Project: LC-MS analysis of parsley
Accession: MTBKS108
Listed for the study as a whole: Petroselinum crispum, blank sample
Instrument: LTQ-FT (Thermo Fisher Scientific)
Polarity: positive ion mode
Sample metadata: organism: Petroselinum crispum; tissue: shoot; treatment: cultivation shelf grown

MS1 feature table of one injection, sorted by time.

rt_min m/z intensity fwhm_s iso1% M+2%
75.32 502.5810 8.5e4 9 - -
75.32 482.1018 6.1e4 32 - -
75.32 477.1069 5.3e4 11 - -
75.32 481.7788 5.2e4 30 - -
75.32 287.0820 5.0e4 5 - -
75.32 735.1648 4.9e4 21 79 -
75.32 520.3396 4.8e4 32 - -
75.32 368.5664 4.3e4 30 - -
75.32 476.6084 4.3e4 27 58 -
75.35 673.2204 1.1e5 28 - -
75.35 612.6621 6.5e4 19 75 -
75.35 559.4487 5.8e4 30 - -
75.35 921.3841 5.8e4 13 - -
75.35 611.6037 5.3e4 26 - -
75.35 841.1245 5.1e4 30 - -
75.35 460.7073 4.8e4 16 - -
75.35 562.5125 4.4e4 32 - -
75.35 450.7885 3.7e4 26 - -
75.38 748.6430 1.3e5 30 - -
75.38 614.3007 9.2e4 16 - -
75.38 502.6123 7.3e4 10 - -
75.38 671.9619 7.0e4 24 - -
75.38 674.4835 5.8e4 26 - -
75.38 425.2768 4.8e4 17 - -
75.38 368.5810 4.4e4 17 - -
75.38 621.7365 4.2e4 24 - -
75.38 559.8846 3.8e4 30 - -
75.42 552.8796 7.0e4 23 - -
75.45 535.1962 1.4e5 18 36 -
75.45 767.2098 8.2e4 18 42 -
75.45 789.7650 7.7e4 35 - -
75.45 614.2446 3.9e4 10 - -
75.48 813.2310 9.5e4 14 83 -
75.48 751.2363 9.2e4 19 48 -
75.48 517.1853 7.7e4 16 37 -
75.48 678.1744 5.7e4 14 58 -
75.48 670.1885 3.7e4 12 65 -
75.51 711.2433 4.5e4 18 - -
75.55 614.2879 8.4e4 9 - -
75.55 552.8599 7.4e4 10 - -
